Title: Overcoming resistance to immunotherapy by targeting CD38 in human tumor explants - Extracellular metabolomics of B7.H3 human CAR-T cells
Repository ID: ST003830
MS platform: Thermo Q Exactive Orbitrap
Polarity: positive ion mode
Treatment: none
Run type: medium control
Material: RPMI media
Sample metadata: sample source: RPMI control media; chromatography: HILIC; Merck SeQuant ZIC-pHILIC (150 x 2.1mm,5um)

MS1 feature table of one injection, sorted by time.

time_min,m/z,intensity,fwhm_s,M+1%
8.48,190.119,3.9e5,12,-
8.50,250.092,1.6e6,15,-
8.50,344.135,1.3e6,11,-
8.50,228.098,1.2e6,17,-
8.50,333.093,9.8e5,11,-
8.50,349.091,8.9e5,8,-
8.50,227.066,6.4e5,11,-
8.50,327.109,6.3e5,9,-
8.50,211.019,3.9e5,7,-
8.52,160.061,1.8e6,10,-
8.52,222.097,1.6e6,9,-
8.52,298.094,1.1e6,8,-
8.52,275.135,8.0e5,14,-
8.52,326.089,6.8e5,10,-
8.54,229.082,2.4e6,11,-
8.54,277.103,2.3e6,14,-
8.54,127.050,2.2e6,11,-
8.54,129.066,2.2e6,11,-
8.54,275.088,1.9e6,11,-
8.54,405.190,1.8e6,15,-
8.54,261.108,1.7e6,10,-
8.54,150.066,9.8e5,9,-
8.54,313.151,9.6e5,11,-
8.54,207.098,7.7e5,15,-
8.54,303.119,7.3e5,11,-
8.54,260.124,7.3e5,13,-
8.54,199.072,7.0e5,9,-
8.54,248.076,6.2e5,14,-
8.54,164.092,5.1e5,13,-
8.54,358.125,4.9e5,43,-
8.54,190.071,4.7e5,13,-
8.54,328.078,4.4e5,8,-
8.54,181.061,4.1e5,10,-
8.54,209.004,3.9e5,8,-
8.54,280.102,3.8e5,18,-
8.54,190.050,3.6e5,10,-
8.56,114.092,3.4e6,63,-
8.56,147.077,3.4e6,11,-
8.56,239.139,3.2e6,18,13
8.56,241.130,3.1e6,10,11
8.56,262.129,2.2e6,9,15
8.56,235.093,2.1e6,8,-
8.56,143.045,2.0e6,8,-
8.56,287.135,1.9e6,13,-
8.56,261.156,1.2e6,16,-
8.56,226.071,1.1e6,26,-
8.56,172.061,9.9e5,15,-
8.56,112.039,7.0e5,9,-
8.56,166.071,6.9e5,22,-
8.56,220.082,6.0e5,13,-
8.56,164.056,5.8e5,14,-
8.56,357.141,5.7e5,14,-
8.56,325.052,5.4e5,8,-
8.56,181.097,5.2e5,10,-
8.56,128.034,4.7e5,26,-
8.56,262.092,4.3e5,14,-
8.56,272.124,4.2e5,48,-
8.56,126.103,4.0e5,14,-
8.56,209.056,4.0e5,8,-
8.58,274.103,2.3e6,11,-
8.58,347.076,1.7e6,7,-
8.58,393.118,1.1e6,6,-
8.58,697.995,7.3e5,22,-
8.58,233.063,6.1e5,10,-
8.58,363.050,5.0e5,6,-
8.58,218.066,4.6e5,10,-
8.58,377.086,4.5e5,8,-
8.58,258.061,4.0e5,11,-
8.58,218.102,3.9e5,13,-
8.58,174.040,3.8e5,18,-
8.58,289.055,3.7e5,21,-
8.58,213.094,3.6e5,11,-
8.60,341.124,1.9e6,7,-
8.60,191.067,1.8e6,22,-
8.60,109.076,1.8e6,13,-
8.60,167.082,1.4e6,20,-
8.60,388.162,1.2e6,6,-
8.60,166.091,1.1e6,23,-
8.60,305.098,1.0e6,11,-
8.60,372.131,1.0e6,8,-
8.60,183.087,8.2e5,7,-
8.60,215.067,7.9e5,9,-
8.60,495.078,7.8e5,5,-
8.60,548.200,7.6e5,9,-
8.60,307.066,7.2e5,20,-
8.60,392.106,6.7e5,10,-
8.60,382.152,6.5e5,8,-
8.60,156.066,5.8e5,15,-
8.60,273.108,5.6e5,20,-
8.60,375.071,5.5e5,5,-
8.60,332.145,5.1e5,15,-
8.60,216.087,4.9e5,23,-
8.60,432.131,4.8e5,5,-
8.60,195.077,4.7e5,23,-
8.60,126.066,4.5e5,30,-
8.60,446.094,4.2e5,5,-
8.60,110.024,4.2e5,20,-
8.60,494.080,4.2e5,6,-
8.60,198.076,4.1e5,14,-
8.60,302.098,3.8e5,15,-
8.62,187.108,3.2e6,11,9
8.62,307.026,2.1e6,7,-
8.62,370.115,2.1e6,7,-
8.62,173.056,1.8e6,20,-
8.62,286.140,1.4e6,13,-
8.62,470.168,5.9e5,7,-
8.62,306.030,5.8e5,7,-
8.62,215.114,5.1e5,11,-
8.62,369.119,5.0e5,7,-
8.62,323.000,4.6e5,6,-
8.64,301.075,2.0e6,10,-
8.64,490.121,1.3e6,9,-
8.66,156.029,2.8e6,16,-
8.66,368.136,9.0e5,10,-
8.66,248.113,6.5e5,8,-
8.66,489.125,6.3e5,7,-
8.66,315.089,6.2e5,10,-
8.66,333.100,6.0e5,10,-
8.66,227.055,3.8e5,13,-
8.66,574.196,3.8e5,9,-
8.68,144.066,3.5e6,11,-
8.68,351.159,1.6e6,13,22
8.69,299.135,8.9e5,14,-
8.69,235.030,5.8e5,13,-
8.69,263.088,5.0e5,14,-
8.71,191.103,1.1e6,14,-
8.71,109.029,3.9e5,14,-
8.73,192.051,8.7e5,21,-
8.73,170.118,8.4e5,14,-
8.73,142.123,4.6e5,75,-
8.73,168.066,4.5e5,26,-
8.73,314.099,3.7e5,15,-
8.73,324.069,3.6e5,10,-
8.75,285.047,2.1e6,19,-
8.75,120.081,1.8e6,32,-
8.75,287.044,1.2e6,19,-
8.75,184.134,9.5e5,13,-
8.75,609.058,5.9e5,14,-
8.75,238.092,3.8e5,14,-
8.75,208.097,3.7e5,8,-
8.77,186.149,1.6e6,11,-
8.77,450.048,1.3e6,21,-
8.77,142.086,7.5e5,20,-
8.77,199.101,6.2e5,15,-
8.77,237.108,4.9e5,11,-
8.77,276.192,4.4e5,8,-
8.79,219.134,2.0e6,15,15
8.79,137.046,2.0e6,16,-
8.79,216.098,1.4e6,14,-
8.79,192.102,7.7e5,10,-
8.79,189.985,4.8e5,5,-
8.79,437.141,4.7e5,7,-
8.79,138.055,3.9e5,25,-
8.81,501.055,3.4e6,21,-
8.81,336.053,2.9e6,21,-
8.81,393.051,2.2e6,15,-
8.81,150.059,2.1e6,24,-
8.81,391.054,2.0e6,18,-
8.81,86.097,2.0e6,31,-
8.81,503.052,1.6e6,18,-
8.81,495.063,1.3e6,18,-
8.81,283.050,1.2e6,21,-
8.81,607.061,1.2e6,11,-
8.81,552.061,1.1e6,8,-
8.81,554.057,1.1e6,10,-
8.81,660.064,1.1e6,15,-
8.81,605.063,1.0e6,14,-
8.81,385.136,1.0e6,11,-
8.81,234.149,8.3e5,7,-
8.81,662.061,7.5e5,16,-
8.81,181.038,6.9e5,18,-
8.81,214.144,6.6e5,15,-
8.83,719.059,3.6e6,18,-
8.83,448.051,3.1e6,19,-
8.83,104.102,2.3e6,8,-
8.83,291.160,2.2e6,14,-
8.83,178.087,2.1e6,31,-
8.83,187.069,1.9e6,15,-
8.83,282.064,1.8e6,11,-
8.83,104.114,1.6e6,11,-
8.83,104.119,1.1e6,13,-
8.83,104.095,1.0e6,11,-
8.83,488.179,8.4e5,6,-
8.83,194.081,8.1e5,21,-
8.83,389.057,7.6e5,17,-
8.83,304.046,7.4e5,22,-
8.83,160.043,6.8e5,33,-
8.83,154.061,6.3e5,10,-
8.83,79.007,5.3e5,15,-
8.85,332.095,1.8e6,10,-
8.85,292.103,1.2e6,14,-
8.85,139.050,9.4e5,17,-
8.85,113.035,7.7e5,8,-
8.85,172.072,7.5e5,8,-
8.85,100.112,6.7e5,23,-
8.85,230.103,6.5e5,19,-
8.85,79.006,4.7e5,11,-
8.85,556.054,4.2e5,13,-
8.87,310.113,2.8e6,13,-
8.87,177.044,2.3e6,15,-
8.87,179.041,1.8e6,18,-
8.87,111.069,1.5e6,18,-
8.87,82.053,1.2e6,15,-
8.87,395.048,1.1e6,18,-
8.87,117.075,9.3e5,16,-
8.87,307.111,8.7e5,18,-
8.87,718.060,6.5e5,11,-
8.87,79.228,5.8e5,14,-
8.87,79.450,5.0e5,11,-
8.89,132.088,3.5e6,8,-
8.89,442.060,2.3e6,18,-
8.89,132.035,1.8e6,14,-
8.89,707.076,1.8e6,21,-
8.89,342.045,1.7e6,18,-
8.89,658.068,1.1e6,13,-
8.89,188.128,9.6e5,14,-
8.89,505.049,8.6e5,14,-
8.89,91.735,7.1e5,13,-
8.89,603.067,6.2e5,14,-
8.89,79.451,5.8e5,15,-
8.89,79.229,5.6e5,19,-
8.89,161.092,4.8e5,23,-
8.90,233.077,2.6e6,11,-
8.90,184.097,2.2e6,22,-
8.90,107.065,1.7e6,9,-
8.90,156.130,1.5e6,14,-
8.90,244.093,1.5e6,10,-
8.90,93.045,1.5e6,15,-
8.90,721.055,1.5e6,16,-
8.90,138.066,1.5e6,15,-
8.90,220.118,1.1e6,22,-
8.90,110.067,1.0e6,13,-
8.90,121.063,7.6e5,13,-
8.90,75.064,7.4e5,11,-
8.90,129.055,6.5e5,25,-
8.90,117.082,4.9e5,16,-
8.90,383.116,4.7e5,15,-
8.90,72.056,4.5e5,9,-
8.90,110.077,4.3e5,18,-
8.92,156.082,3.6e6,16,-
8.92,139.098,2.6e6,16,-
8.92,104.136,2.5e6,7,-
8.92,104.079,1.8e6,17,-
8.92,103.058,1.5e6,8,-
8.92,163.098,1.4e6,8,-
8.92,184.074,1.1e6,9,-
8.92,266.109,1.0e6,16,-
8.92,81.045,9.9e5,39,-
8.92,97.029,8.8e5,37,-
8.92,156.055,7.0e5,13,-
8.92,251.124,7.0e5,5,-
8.92,453.161,5.7e5,14,-
8.94,156.086,2.7e6,14,-
8.94,104.112,2.6e6,13,-
8.94,156.066,1.8e6,17,-
8.94,446.160,1.7e6,14,-
8.94,263.146,1.4e6,10,-
8.94,198.088,9.5e5,15,-
8.94,78.067,8.8e5,13,-
8.94,190.108,8.1e5,24,-
8.94,204.098,8.0e5,7,-
8.94,234.097,7.9e5,27,-
8.94,336.088,7.2e5,5,-
8.94,81.034,5.3e5,7,-
8.94,600.284,4.2e5,21,-
8.96,140.082,2.2e6,29,-
8.96,179.037,1.1e6,13,-
8.96,115.050,1.0e6,13,-
8.96,98.060,7.0e5,16,-
8.96,259.107,6.1e5,9,-
8.96,153.066,5.6e5,45,-
8.96,220.129,5.5e5,10,-
8.96,100.076,4.4e5,16,-
8.98,202.108,3.6e6,16,-
8.98,112.087,2.3e6,48,-
8.98,132.025,2.3e6,14,-
8.98,258.156,1.8e6,21,-
8.98,132.036,1.7e6,6,-
8.98,364.122,1.5e6,8,-
8.98,132.094,1.1e6,13,-
8.98,132.097,8.6e5,8,-
8.98,319.119,4.9e5,8,-
8.98,203.103,4.7e5,11,-
8.98,87.056,4.5e5,8,-
9.00,166.087,3.3e6,32,-
9.00,196.064,2.5e6,15,-
9.00,132.056,1.5e6,6,-
9.00,215.103,1.3e6,16,-
9.00,582.274,1.1e6,13,-
9.00,230.096,7.8e5,13,-
9.00,259.140,6.7e5,9,-
9.00,70.065,6.5e5,11,-
9.00,172.108,5.3e5,10,-
9.00,254.102,5.0e5,16,-
9.02,196.097,3.6e6,14,-
9.02,320.115,2.0e6,10,-
9.02,500.179,1.9e6,10,28
9.02,132.106,1.8e6,17,-
9.02,190.119,9.9e5,11,-
9.02,499.182,6.9e5,7,-
9.02,202.083,5.9e5,8,-
9.02,154.086,5.0e5,14,-
9.02,265.057,3.9e5,9,-
9.04,91.058,2.2e6,10,-
9.04,296.098,9.0e5,9,-
9.04,239.017,6.8e5,13,-
9.04,225.087,5.9e5,11,-
9.04,371.134,5.9e5,9,-
9.04,169.097,4.4e5,14,-
9.06,372.131,2.3e6,11,16
9.06,212.103,1.8e6,10,-
9.06,197.092,1.8e6,21,-
9.06,369.088,9.1e5,9,-
9.06,458.168,8.7e5,9,-
9.06,183.077,7.8e5,14,-
9.06,233.150,7.1e5,8,-
9.06,803.846,5.9e5,7,-
9.06,238.119,5.8e5,18,-
9.06,232.118,5.8e5,14,-
9.06,227.066,5.2e5,10,-
9.06,214.108,4.9e5,7,-
9.06,345.130,3.9e5,6,-
9.08,264.054,3.6e6,10,-
9.08,229.130,3.5e6,9,10
9.08,275.087,2.7e6,13,-
9.08,148.043,2.6e6,10,-
9.08,174.076,2.5e6,17,-
9.08,377.086,2.4e6,9,-
9.08,188.092,1.2e6,19,-
9.08,172.097,1.1e6,25,-
9.08,273.119,8.8e5,11,-
9.08,280.043,7.4e5,15,-
9.08,137.071,7.1e5,18,-
9.08,237.108,6.6e5,8,-
9.08,419.080,5.8e5,9,-
9.08,235.079,5.5e5,10,-
9.08,571.165,5.1e5,10,-
9.08,335.013,4.7e5,13,-
9.08,208.082,4.7e5,9,-
9.08,376.090,4.6e5,7,-
9.08,190.071,4.1e5,10,-
9.08,405.191,3.9e5,7,-
9.08,236.113,3.8e5,11,-
9.10,319.039,2.6e6,13,14
9.10,85.029,2.5e6,26,-
9.10,759.215,2.2e6,10,31
9.10,188.067,9.8e5,9,-
9.10,149.071,7.9e5,29,-
9.10,345.057,7.0e5,11,-
9.10,277.103,6.9e5,10,-
9.10,214.119,6.5e5,16,-
9.10,333.099,5.7e5,15,-
9.10,188.103,5.0e5,9,-
9.10,109.029,4.9e5,16,-
9.10,219.027,4.7e5,6,-
9.10,675.138,4.6e5,7,-
9.10,250.051,4.6e5,8,-
9.10,263.074,4.5e5,8,-
9.10,241.014,3.9e5,6,-
9.11,145.050,2.6e6,17,-
9.11,127.039,1.7e6,17,-
9.11,204.087,1.4e6,22,-
9.11,244.079,1.4e6,7,-
9.11,306.030,1.1e6,10,-
9.11,216.087,6.5e5,17,-
9.11,221.063,5.2e5,6,-
9.11,192.087,5.2e5,9,-
9.11,119.045,5.2e5,9,-
9.11,258.061,5.2e5,5,-
9.11,217.082,4.6e5,7,-
9.11,278.124,3.9e5,11,-
9.13,163.060,1.6e6,16,-
9.13,495.076,1.2e6,9,-
9.13,166.071,1.0e6,9,-
9.13,155.045,9.4e5,8,-
9.13,368.136,8.5e5,13,-
9.13,173.056,8.3e5,11,-
9.13,293.134,6.0e5,9,-
9.13,323.000,6.0e5,6,-
9.13,404.157,5.7e5,10,-
9.13,281.134,5.3e5,8,-
9.13,189.087,5.3e5,13,-
9.13,409.112,5.0e5,11,-
9.13,284.080,4.9e5,6,-
9.13,250.092,4.8e5,8,-
9.13,315.088,4.8e5,15,-
9.13,281.030,4.7e5,10,-
9.13,166.053,4.5e5,10,-
9.13,449.061,3.7e5,9,-
9.15,234.077,3.5e6,8,-
9.15,302.071,2.1e6,11,-
9.15,406.080,1.7e6,14,-
9.15,323.095,1.7e6,10,-
9.15,186.076,1.3e6,21,-
9.15,201.087,1.2e6,10,-
9.15,758.218,1.2e6,10,-
9.15,184.046,1.0e6,10,-
9.15,382.152,8.8e5,9,-
9.15,133.105,7.6e5,13,-
9.15,194.093,7.6e5,15,-
